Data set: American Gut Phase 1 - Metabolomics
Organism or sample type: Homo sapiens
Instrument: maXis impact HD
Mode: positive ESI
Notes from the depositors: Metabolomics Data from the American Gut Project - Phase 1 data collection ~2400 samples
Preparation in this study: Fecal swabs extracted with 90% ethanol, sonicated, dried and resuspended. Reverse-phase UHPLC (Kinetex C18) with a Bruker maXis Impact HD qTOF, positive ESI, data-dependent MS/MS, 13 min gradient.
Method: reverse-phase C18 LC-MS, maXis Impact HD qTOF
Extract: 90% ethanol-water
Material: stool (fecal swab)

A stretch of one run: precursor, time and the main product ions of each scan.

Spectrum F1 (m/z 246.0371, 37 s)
{84.082, 26}
{88.046, 8}
{104.066, 12}
{114.026, 9}
{118.086, 23}
{130.123, 14}
{132.050, 10}
{134.034, 10}
{151.039, 9}
{156.142, 9}
{163.040, 14}
{181.053, 10}
{182.121, 15}
{183.106, 8}
{185.093, 12}
{186.118, 9}
{193.028, 9}
{209.047, 13}
{210.087, 11}
{213.086, 9}
{224.071, 11}
{228.132, 18}
{229.156, 11}
{232.996, 8}
{238.131, 11}
{243.138, 8}
{243.764, 10}
{246.037, 100}

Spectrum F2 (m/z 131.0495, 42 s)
{86.097, 24}
{103.054, 100}
{104.057, 4}
{105.044, 6}
{131.048, 26}

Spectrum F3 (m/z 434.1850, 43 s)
{85.088, 8}
{112.085, 7}
{131.119, 7}
{132.103, 8}
{151.094, 7}
{166.084, 9}
{169.052, 9}
{169.095, 11}
{171.150, 8}
{186.077, 12}
{201.069, 11}
{202.082, 12}
{214.038, 7}
{214.129, 8}
{248.098, 7}
{252.090, 7}
{269.112, 7}
{272.142, 13}
{273.166, 7}
{286.130, 7}
{321.112, 8}
{375.144, 7}
{391.022, 8}
{391.124, 8}
{392.182, 14}
{415.179, 8}
{432.158, 11}
{434.188, 100}

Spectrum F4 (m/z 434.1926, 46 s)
{112.040, 8}
{120.080, 13}
{127.092, 14}
{128.074, 14}
{166.085, 11}
{169.099, 14}
{174.046, 8}
{182.840, 11}
{190.074, 8}
{201.065, 8}
{209.132, 8}
{220.994, 8}
{231.104, 9}
{247.112, 8}
{270.134, 10}
{276.103, 8}
{290.964, 12}
{291.124, 7}
{293.181, 7}
{304.799, 7}
{306.119, 8}
{325.169, 11}
{329.985, 8}
{334.112, 9}
{371.062, 8}
{402.085, 9}
{432.172, 11}
{434.189, 100}

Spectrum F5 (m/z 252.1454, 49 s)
{76.039, 17}
{89.073, 23}
{91.036, 18}
{103.039, 18}
{124.047, 18}
{132.101, 22}
{135.084, 17}
{136.085, 23}
{146.026, 18}
{149.110, 23}
{150.101, 21}
{153.104, 33}
{156.002, 20}
{160.033, 18}
{163.099, 24}
{165.098, 23}
{174.999, 22}
{175.125, 18}
{176.096, 18}
{190.125, 16}
{191.114, 22}
{192.038, 16}
{192.105, 20}
{207.060, 32}
{222.121, 19}
{234.132, 31}
{246.934, 20}
{252.144, 100}

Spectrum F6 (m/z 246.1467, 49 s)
{87.054, 31}
{128.070, 29}
{132.063, 60}
{132.101, 68}
{135.063, 26}
{142.107, 28}
{144.128, 38}
{148.114, 28}
{155.031, 31}
{164.993, 26}
{166.089, 78}
{173.032, 36}
{175.071, 29}
{184.044, 26}
{187.102, 26}
{192.106, 34}
{197.099, 40}
{199.156, 57}
{200.033, 33}
{212.093, 61}
{226.040, 28}
{228.150, 30}
{229.064, 37}
{229.118, 100}
{230.047, 29}
{237.093, 29}
{242.024, 34}
{246.149, 75}

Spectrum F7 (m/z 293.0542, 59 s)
{84.082, 9}
{99.009, 10}
{115.008, 28}
{123.053, 9}
{130.061, 10}
{133.015, 22}
{150.102, 10}
{153.095, 10}
{156.078, 9}
{175.124, 13}
{177.043, 33}
{178.047, 21}
{178.088, 9}
{190.057, 9}
{200.052, 11}
{207.033, 10}
{207.118, 9}
{213.127, 12}
{221.068, 21}
{226.020, 12}
{247.047, 32}
{247.111, 11}
{258.117, 12}
{260.123, 11}
{265.061, 100}
{277.109, 10}
{291.103, 9}
{293.054, 16}

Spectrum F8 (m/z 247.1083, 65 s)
{87.042, 48}
{87.102, 59}
{101.059, 50}
{104.053, 46}
{116.071, 96}
{118.085, 41}
{128.105, 61}
{132.079, 50}
{132.106, 59}
{137.057, 54}
{138.981, 50}
{147.116, 48}
{152.085, 54}
{162.084, 50}
{173.121, 61}
{174.096, 100}
{185.022, 50}
{187.055, 48}
{193.044, 69}
{197.107, 48}
{198.075, 54}
{201.120, 61}
{204.019, 43}
{228.074, 48}
{229.079, 54}
{230.048, 48}
{232.133, 57}
{247.106, 98}

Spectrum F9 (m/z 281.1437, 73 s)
{110.094, 6}
{116.070, 11}
{121.082, 6}
{123.085, 6}
{132.068, 8}
{136.074, 100}
{137.078, 6}
{151.048, 8}
{163.030, 7}
{163.156, 9}
{171.081, 7}
{175.024, 7}
{189.110, 12}
{201.125, 8}
{202.091, 7}
{206.113, 7}
{212.104, 9}
{223.208, 10}
{235.105, 19}
{235.964, 9}
{238.876, 7}
{247.143, 7}
{252.984, 8}
{262.103, 7}
{262.138, 9}
{267.040, 14}
{279.131, 7}
{281.148, 15}

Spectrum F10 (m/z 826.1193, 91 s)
{146.062, 7}
{159.088, 9}
{176.105, 9}
{188.070, 21}
{202.226, 11}
{205.099, 39}
{238.075, 7}
{280.169, 8}
{289.947, 10}
{302.121, 9}
{316.169, 7}
{321.054, 7}
{337.094, 7}
{372.107, 11}
{393.974, 9}
{411.983, 9}
{423.179, 8}
{441.130, 8}
{475.985, 13}
{486.015, 7}
{487.219, 9}
{568.209, 8}
{579.131, 7}
{621.865, 8}
{622.030, 100}
{623.032, 11}
{632.075, 7}
{702.130, 8}

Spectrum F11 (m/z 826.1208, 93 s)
{188.071, 7}
{202.077, 5}
{205.098, 32}
{206.104, 11}
{234.061, 7}
{236.065, 6}
{261.067, 5}
{267.942, 5}
{273.006, 6}
{288.991, 5}
{290.926, 9}
{311.956, 5}
{331.018, 6}
{349.115, 4}
{393.973, 13}
{402.153, 5}
{459.935, 8}
{477.994, 7}
{492.391, 6}
{517.035, 5}
{621.888, 6}
{622.029, 100}
{623.035, 16}
{623.116, 6}
{665.508, 5}
{689.071, 6}
{714.164, 7}
{736.501, 7}

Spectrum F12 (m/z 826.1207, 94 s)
{146.055, 4}
{160.093, 4}
{188.069, 23}
{190.079, 4}
{190.979, 4}
{203.956, 4}
{204.034, 4}
{205.095, 11}
{205.205, 6}
{206.102, 8}
{269.935, 5}
{271.081, 4}
{330.023, 5}
{340.149, 4}
{351.958, 6}
{393.112, 4}
{413.982, 6}
{455.986, 8}
{539.997, 6}
{558.013, 4}
{610.180, 4}
{622.023, 100}
{623.035, 13}
{624.060, 6}
{693.945, 4}
{695.159, 4}
{796.273, 4}
{823.658, 6}

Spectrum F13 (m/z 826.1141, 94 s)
{130.070, 5}
{146.058, 6}
{159.094, 3}
{188.073, 31}
{204.041, 4}
{205.099, 18}
{206.101, 5}
{241.113, 3}
{329.962, 4}
{336.948, 3}
{340.069, 3}
{341.085, 4}
{352.944, 4}
{356.100, 4}
{399.144, 3}
{476.521, 3}
{494.046, 3}
{495.070, 6}
{539.979, 7}
{558.018, 8}
{621.962, 3}
{622.028, 100}
{623.043, 11}
{624.042, 7}
{632.064, 3}
{648.047, 4}
{665.123, 3}
{681.412, 5}

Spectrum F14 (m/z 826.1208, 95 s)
{146.057, 10}
{147.064, 6}
{188.069, 22}
{196.957, 5}
{205.097, 24}
{206.095, 6}
{218.127, 4}
{223.092, 5}
{274.138, 4}
{274.937, 5}
{276.056, 5}
{350.105, 5}
{353.086, 4}
{413.965, 6}
{415.989, 4}
{442.115, 4}
{453.197, 4}
{475.994, 5}
{477.996, 5}
{539.994, 8}
{555.993, 4}
{558.009, 5}
{566.526, 4}
{590.753, 4}
{622.030, 100}
{623.021, 7}
{662.381, 5}
{672.101, 4}

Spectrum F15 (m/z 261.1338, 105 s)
{84.082, 6}
{86.097, 27}
{98.973, 10}
{100.075, 16}
{101.063, 5}
{132.101, 12}
{133.104, 5}
{137.077, 8}
{138.057, 5}
{146.996, 7}
{154.983, 6}
{170.114, 8}
{177.102, 5}
{191.021, 5}
{196.099, 6}
{199.123, 5}
{200.069, 5}
{205.124, 7}
{208.099, 5}
{209.061, 6}
{213.038, 6}
{224.096, 6}
{224.116, 6}
{232.118, 5}
{239.069, 9}
{240.928, 6}
{250.015, 8}
{261.130, 100}

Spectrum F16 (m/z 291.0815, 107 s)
{84.079, 4}
{85.083, 4}
{131.006, 3}
{163.031, 3}
{171.111, 3}
{173.094, 3}
{174.087, 5}
{176.076, 3}
{177.044, 7}
{187.065, 3}
{201.122, 3}
{205.099, 5}
{207.098, 3}
{214.101, 5}
{229.100, 4}
{231.048, 5}
{231.088, 4}
{231.126, 3}
{232.150, 3}
{235.083, 4}
{237.098, 3}
{244.066, 4}
{257.034, 3}
{265.093, 4}
{275.115, 3}
{280.047, 3}
{289.091, 100}
{289.165, 3}

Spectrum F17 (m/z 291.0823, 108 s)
{120.079, 2}
{186.059, 2}
{209.108, 2}
{231.084, 6}
{232.089, 3}
{233.068, 3}
{289.090, 100}
{291.084, 29}

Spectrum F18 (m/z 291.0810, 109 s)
{231.084, 6}
{289.088, 100}
{291.084, 18}

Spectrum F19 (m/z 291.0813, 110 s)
{195.052, 2}
{203.059, 3}
{221.075, 4}
{231.085, 10}
{232.086, 4}
{289.088, 100}
{291.082, 39}

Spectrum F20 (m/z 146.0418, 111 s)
{89.034, 5}
{95.026, 9}
{100.026, 8}
{103.986, 10}
{104.031, 5}
{111.024, 5}
{113.037, 13}
{114.970, 5}
{117.037, 23}
{119.001, 4}
{122.017, 5}
{126.043, 59}
{128.945, 4}
{132.958, 5}
{132.981, 4}
{133.032, 24}
{134.028, 4}
{135.050, 12}
{137.054, 4}
{146.041, 100}

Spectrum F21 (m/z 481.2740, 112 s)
{82.067, 3}
{116.071, 24}
{156.102, 3}
{172.992, 3}
{201.137, 3}
{202.043, 3}
{212.014, 3}
{228.091, 4}
{229.155, 100}
{230.158, 18}
{231.160, 4}
{240.157, 4}
{248.018, 3}
{263.056, 3}
{268.070, 3}
{273.050, 3}
{280.122, 3}
{317.119, 3}
{350.023, 3}
{356.168, 3}
{361.113, 3}
{368.151, 3}
{389.072, 3}
{418.238, 3}
{435.223, 3}
{436.213, 3}
{460.678, 4}
{478.237, 3}

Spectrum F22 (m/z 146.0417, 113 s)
{82.019, 11}
{100.031, 17}
{104.032, 15}
{117.037, 33}
{120.026, 17}
{122.017, 14}
{124.037, 20}
{126.041, 38}
{127.036, 11}
{133.030, 50}
{146.043, 100}

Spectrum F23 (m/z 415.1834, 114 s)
{93.037, 4}
{106.047, 4}
{162.097, 4}
{171.119, 10}
{179.055, 4}
{179.114, 6}
{180.069, 7}
{183.080, 6}
{194.128, 4}
{197.135, 4}
{215.130, 5}
{230.112, 5}
{262.159, 4}
{264.150, 6}
{276.155, 4}
{285.164, 4}
{286.063, 4}
{325.159, 5}
{330.663, 5}
{331.159, 6}
{353.118, 6}
{353.179, 6}
{354.180, 5}
{372.184, 7}
{397.200, 4}
{406.226, 6}
{413.157, 10}
{415.181, 100}

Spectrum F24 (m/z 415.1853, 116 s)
{76.039, 4}
{101.051, 4}
{107.088, 4}
{130.083, 4}
{138.058, 5}
{144.066, 5}
{147.114, 4}
{150.104, 4}
{166.101, 4}
{212.094, 4}
{217.121, 4}
{219.141, 4}
{229.155, 5}
{235.118, 4}
{238.123, 4}
{247.113, 4}
{258.978, 5}
{281.162, 4}
{283.165, 5}
{312.206, 4}
{353.183, 11}
{354.186, 5}
{366.099, 4}
{371.198, 7}
{384.694, 4}
{413.111, 7}
{413.142, 4}
{415.182, 100}

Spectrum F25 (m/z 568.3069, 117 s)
{135.073, 11}
{162.086, 9}
{167.023, 10}
{169.097, 36}
{187.108, 73}
{230.123, 10}
{240.133, 48}
{241.138, 20}
{255.070, 9}
{258.140, 15}
{260.094, 9}
{311.172, 34}
{318.172, 10}
{337.030, 9}
{355.204, 11}
{382.211, 100}
{382.962, 10}
{383.217, 16}
{396.699, 10}
{426.236, 36}
{427.236, 13}
{461.685, 10}
{479.262, 17}
{528.231, 12}
{557.737, 9}
{566.185, 10}
{566.224, 15}
{568.306, 94}

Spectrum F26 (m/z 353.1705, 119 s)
{81.057, 9}
{123.041, 10}
{130.090, 10}
{132.044, 15}
{141.107, 9}
{167.095, 10}
{171.107, 11}
{191.118, 12}
{207.121, 19}
{209.094, 12}
{213.092, 11}
{228.108, 9}
{229.140, 9}
{236.091, 12}
{240.136, 9}
{253.123, 16}
{255.136, 9}
{263.115, 9}
{264.101, 11}
{293.140, 19}
{307.167, 10}
{321.660, 11}
{325.189, 10}
{335.165, 9}
{344.109, 9}
{351.170, 22}
{351.202, 15}
{353.174, 100}

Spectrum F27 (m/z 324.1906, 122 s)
{80.051, 4}
{126.092, 3}
{130.084, 8}
{136.075, 29}
{137.085, 4}
{156.070, 3}
{163.091, 3}
{164.071, 90}
{165.073, 9}
{166.103, 3}
{176.105, 5}
{181.098, 5}
{182.082, 100}
{183.083, 4}
{195.121, 3}
{198.137, 3}
{208.095, 3}
{225.123, 3}
{234.107, 3}
{279.151, 3}
{279.177, 3}
{306.100, 3}
{306.137, 3}
{309.042, 3}
{322.143, 5}
{322.178, 6}
{322.211, 6}
{324.191, 5}

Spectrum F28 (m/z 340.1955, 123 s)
{83.047, 9}
{84.053, 11}
{88.061, 11}
{121.024, 9}
{131.090, 10}
{132.082, 15}
{134.047, 9}
{147.049, 12}
{150.093, 11}
{165.071, 13}
{190.074, 9}
{197.077, 9}
{197.133, 12}
{206.065, 9}
{216.068, 11}
{232.120, 12}
{250.136, 9}
{254.133, 13}
{257.120, 9}
{264.168, 10}
{275.999, 10}
{293.124, 11}
{323.661, 9}
{324.109, 12}
{329.664, 12}
{338.167, 28}
{338.242, 12}
{340.196, 100}

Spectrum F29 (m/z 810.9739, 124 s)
{126.060, 16}
{128.066, 9}
{138.053, 33}
{146.083, 13}
{151.104, 7}
{168.067, 46}
{169.069, 7}
{170.080, 24}
{186.076, 11}
{188.092, 100}
{189.099, 9}
{200.050, 11}
{204.088, 29}
{235.129, 8}
{391.161, 9}
{403.138, 9}
{405.154, 16}
{412.122, 11}
{421.144, 31}
{422.142, 9}
{423.154, 11}
{498.179, 7}
{505.684, 9}
{608.230, 60}
{609.230, 10}
{742.946, 7}
{795.315, 10}
{807.334, 9}

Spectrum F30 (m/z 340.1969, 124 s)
{116.070, 13}
{130.087, 17}
{133.054, 12}
{140.111, 14}
{149.071, 11}
{156.126, 12}
{161.100, 10}
{164.073, 19}
{166.091, 9}
{181.088, 14}
{206.151, 10}
{207.176, 13}
{235.111, 9}
{236.061, 9}
{253.098, 14}
{268.960, 9}
{272.094, 11}
{272.955, 9}
{276.127, 10}
{279.172, 10}
{282.151, 15}
{287.133, 13}
{290.136, 10}
{297.180, 9}
{322.134, 16}
{324.153, 13}
{338.162, 14}
{340.196, 100}

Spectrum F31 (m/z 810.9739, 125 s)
{126.057, 14}
{128.069, 11}
{138.054, 38}
{146.080, 5}
{168.064, 15}
{170.083, 38}
{171.083, 6}
{182.046, 4}
{186.074, 8}
{188.092, 100}
{189.096, 7}
{200.058, 6}
{204.089, 13}
{205.090, 3}
{218.065, 17}
{221.064, 3}
{236.080, 3}
{403.136, 4}
{405.148, 8}
{421.154, 9}
{422.152, 8}
{423.165, 4}
{608.234, 28}
{608.721, 3}
{609.235, 10}
{610.239, 5}
{795.308, 3}
{810.984, 4}

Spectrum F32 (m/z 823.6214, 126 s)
{100.076, 11}
{121.066, 12}
{138.054, 73}
{168.066, 14}
{170.081, 52}
{188.092, 100}
{189.092, 17}
{204.104, 13}
{218.060, 15}
{222.093, 12}
{287.114, 14}
{329.090, 13}
{385.218, 11}
{387.137, 12}
{421.144, 19}
{456.063, 12}
{487.167, 11}
{572.238, 12}
{588.089, 11}
{608.225, 23}
{627.710, 13}
{628.187, 12}
{692.264, 11}
{701.766, 11}
{730.762, 11}
{747.229, 11}
{778.868, 11}
{823.630, 12}

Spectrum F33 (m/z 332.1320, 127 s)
{124.075, 9}
{151.094, 8}
{153.057, 18}
{156.077, 14}
{162.099, 13}
{165.067, 8}
{171.108, 10}
{192.115, 8}
{195.096, 8}
{198.032, 13}
{214.980, 11}
{216.140, 8}
{217.089, 14}
{223.911, 11}
{229.142, 9}
{259.107, 16}
{270.220, 10}
{274.121, 10}
{283.128, 10}
{285.122, 12}
{295.127, 9}
{311.139, 8}
{315.094, 12}
{325.154, 10}
{330.103, 17}
{330.137, 13}
{330.219, 10}
{332.132, 100}

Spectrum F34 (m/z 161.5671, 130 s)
{95.025, 6}
{99.082, 6}
{100.992, 12}
{113.036, 7}
{117.020, 8}
{119.003, 16}
{119.998, 7}
{124.991, 6}
{126.045, 36}
{135.049, 8}
{136.057, 7}
{139.052, 100}
{139.106, 7}
{139.984, 5}
{143.004, 5}
{144.085, 6}
{145.018, 14}
{148.057, 35}
{151.019, 5}

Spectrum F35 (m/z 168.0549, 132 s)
{100.992, 5}
{103.034, 1}
{104.987, 1}
{108.078, 1}
{113.035, 3}
{113.965, 1}
{115.006, 1}
{117.040, 3}
{119.002, 1}
{120.003, 1}
{121.098, 1}
{123.091, 1}
{125.992, 2}
{126.045, 17}
{126.971, 1}
{131.977, 1}
{139.052, 28}
{142.951, 1}
{143.998, 1}
{146.012, 1}
{146.040, 4}
{148.058, 9}
{151.021, 1}
{151.085, 1}
{153.060, 1}
{155.047, 5}
{163.027, 4}
{168.056, 100}

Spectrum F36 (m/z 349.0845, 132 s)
{94.020, 2}
{115.008, 3}
{122.069, 2}
{145.020, 4}
{159.032, 9}
{160.980, 3}
{161.095, 3}
{168.067, 4}
{175.028, 4}
{177.044, 5}
{183.047, 2}
{196.059, 2}
{198.102, 4}
{203.055, 4}
{221.070, 13}
{247.060, 2}
{249.045, 3}
{259.153, 4}
{265.095, 3}
{291.074, 12}
{291.132, 3}
{298.028, 3}
{300.115, 2}
{307.044, 3}
{319.658, 4}
{330.196, 3}
{347.170, 10}
{349.085, 100}

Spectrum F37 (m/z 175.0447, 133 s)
{87.047, 2}
{91.026, 2}
{108.031, 4}
{114.969, 2}
{117.038, 3}
{123.984, 1}
{124.031, 1}
{126.045, 4}
{128.096, 1}
{129.070, 1}
{132.045, 2}
{132.092, 3}
{133.035, 14}
{133.177, 1}
{134.030, 1}
{134.976, 2}
{135.050, 3}
{136.016, 2}
{142.039, 4}
{145.015, 1}
{146.043, 36}
{155.047, 29}
{156.049, 1}
{156.087, 2}
{156.973, 2}
{157.124, 2}
{158.068, 1}
{175.045, 100}

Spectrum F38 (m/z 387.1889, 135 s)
{116.068, 9}
{121.019, 4}
{123.044, 4}
{123.078, 4}
{158.095, 6}
{164.104, 3}
{166.078, 4}
{168.037, 4}
{184.080, 4}
{185.089, 4}
{193.094, 3}
{229.161, 4}
{235.120, 5}
{244.125, 4}
{251.092, 4}
{251.114, 4}
{259.127, 6}
{261.141, 4}
{297.173, 4}
{344.126, 4}
{360.142, 4}
{367.119, 4}
{370.170, 4}
{371.188, 6}
{385.102, 4}
{385.226, 5}
{385.677, 4}
{387.189, 100}

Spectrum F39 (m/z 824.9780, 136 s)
{84.042, 14}
{126.056, 11}
{128.070, 38}
{138.055, 49}
{146.081, 14}
{150.054, 18}
{168.067, 20}
{170.082, 86}
{171.084, 13}
{182.045, 10}
{188.091, 100}
{189.079, 13}
{189.101, 19}
{200.055, 28}
{218.067, 26}
{222.201, 10}
{236.072, 9}
{241.912, 12}
{246.099, 10}
{322.115, 10}
{404.148, 13}
{405.146, 25}
{406.148, 10}
{421.150, 10}
{608.235, 44}
{609.228, 11}
{610.238, 12}
{817.217, 10}

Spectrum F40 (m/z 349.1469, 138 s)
{110.069, 10}
{129.103, 8}
{136.077, 14}
{154.085, 8}
{157.108, 6}
{170.085, 6}
{173.091, 6}
{182.053, 7}
{194.092, 6}
{194.123, 8}
{214.156, 6}
{217.108, 7}
{228.148, 6}
{233.125, 7}
{236.090, 7}
{245.936, 7}
{258.119, 7}
{260.304, 7}
{261.135, 25}
{288.131, 10}
{303.168, 6}
{313.151, 6}
{332.129, 6}
{340.063, 6}
{340.950, 8}
{347.140, 12}
{347.170, 13}
{349.150, 100}

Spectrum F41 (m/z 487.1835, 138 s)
{134.097, 12}
{154.102, 12}
{165.054, 12}
{169.099, 12}
{170.082, 14}
{176.113, 11}
{181.059, 13}
{187.103, 11}
{195.079, 13}
{217.139, 12}
{229.152, 25}
{249.131, 11}
{280.089, 15}
{319.109, 11}
{322.117, 17}
{327.199, 16}
{335.155, 15}
{347.104, 11}
{349.167, 15}
{354.149, 12}
{393.207, 100}
{394.210, 16}
{407.191, 15}
{423.211, 27}
{443.190, 18}
{467.199, 11}
{485.225, 22}
{487.181, 64}

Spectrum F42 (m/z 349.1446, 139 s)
{116.073, 7}
{129.102, 8}
{133.079, 6}
{152.072, 6}
{157.084, 6}
{171.118, 6}
{181.081, 6}
{182.086, 13}
{201.101, 10}
{217.105, 14}
{220.083, 7}
{240.091, 7}
{258.119, 7}
{261.131, 25}
{262.105, 6}
{275.109, 8}
{286.686, 8}
{291.155, 10}
{292.108, 8}
{297.137, 8}
{299.161, 8}
{325.154, 6}
{330.163, 6}
{331.136, 9}
{332.226, 6}
{347.167, 12}
{347.206, 8}
{349.147, 100}

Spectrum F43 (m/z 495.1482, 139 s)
{114.078, 6}
{126.093, 5}
{157.099, 5}
{159.096, 5}
{164.076, 7}
{189.086, 6}
{228.099, 6}
{234.112, 6}
{273.094, 5}
{314.122, 7}
{322.162, 7}
{343.169, 6}
{345.184, 7}
{359.364, 5}
{375.195, 7}
{379.140, 6}
{393.219, 6}
{404.098, 6}
{415.195, 7}
{421.171, 7}
{426.139, 7}
{458.193, 5}
{461.223, 10}
{470.193, 7}
{476.187, 5}
{492.239, 9}
{493.238, 11}
{495.149, 100}

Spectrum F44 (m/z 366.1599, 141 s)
{120.083, 14}
{123.040, 9}
{123.147, 11}
{127.090, 8}
{168.063, 10}
{182.084, 32}
{183.081, 12}
{201.078, 8}
{204.153, 9}
{207.057, 9}
{219.139, 7}
{221.132, 8}
{259.148, 13}
{290.094, 7}
{296.877, 11}
{300.114, 7}
{303.129, 10}
{306.161, 11}
{311.045, 13}
{321.124, 8}
{323.158, 8}
{343.141, 11}
{347.131, 12}
{348.128, 8}
{349.142, 12}
{363.172, 12}
{364.169, 95}
{366.165, 100}

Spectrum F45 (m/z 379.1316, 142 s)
{189.045, 3}
{233.068, 3}
{251.083, 3}
{277.095, 6}
{319.136, 23}
{320.142, 3}
{377.141, 100}
{379.132, 62}

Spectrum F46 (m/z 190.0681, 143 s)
{82.019, 1}
{98.094, 1}
{103.041, 1}
{110.121, 1}
{117.038, 1}
{119.007, 1}
{126.044, 8}
{129.139, 1}
{131.169, 2}
{135.083, 1}
{139.052, 23}
{144.144, 1}
{145.021, 2}
{146.057, 2}
{148.057, 2}
{152.058, 5}
{156.045, 1}
{161.066, 36}
{163.021, 1}
{168.055, 2}
{177.005, 1}
{181.037, 2}
{181.066, 1}
{187.028, 1}
{190.067, 100}

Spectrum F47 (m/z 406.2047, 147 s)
{84.081, 6}
{85.068, 5}
{95.057, 4}
{102.055, 6}
{118.075, 4}
{130.074, 5}
{131.064, 4}
{137.062, 6}
{158.124, 5}
{171.112, 7}
{180.108, 6}
{188.121, 7}
{205.103, 5}
{217.072, 4}
{222.110, 6}
{247.076, 5}
{270.093, 7}
{275.084, 5}
{295.172, 4}
{303.164, 5}
{342.076, 4}
{350.219, 4}
{364.216, 4}
{369.655, 4}
{377.179, 4}
{388.157, 4}
{404.153, 7}
{406.204, 100}

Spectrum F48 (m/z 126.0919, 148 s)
{81.072, 6}
{84.958, 24}
{98.053, 8}
{98.097, 8}
{102.947, 8}
{126.093, 100}

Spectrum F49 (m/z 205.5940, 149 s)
{78.894, 6}
{100.992, 4}
{126.045, 12}
{139.052, 23}
{145.017, 31}
{148.056, 12}
{152.059, 5}
{161.065, 94}
{162.070, 14}
{163.026, 27}
{174.073, 7}
{181.042, 11}
{183.078, 100}
{184.080, 9}
{189.044, 43}
{196.084, 4}

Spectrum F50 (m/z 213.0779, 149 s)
{79.943, 5}
{113.038, 5}
{116.965, 5}
{124.851, 5}
{125.028, 15}
{126.023, 6}
{134.973, 6}
{135.066, 6}
{136.081, 5}
{138.032, 19}
{139.032, 5}
{142.955, 15}
{147.037, 61}
{148.041, 5}
{160.046, 6}
{160.988, 13}
{168.111, 5}
{169.045, 5}
{176.093, 6}
{176.993, 5}
{179.000, 22}
{182.057, 6}
{182.116, 8}
{191.068, 15}
{195.105, 6}
{195.136, 10}
{205.020, 21}
{213.076, 100}

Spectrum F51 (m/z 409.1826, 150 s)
{349.184, 13}
{350.188, 2}
{407.189, 100}
{409.186, 24}
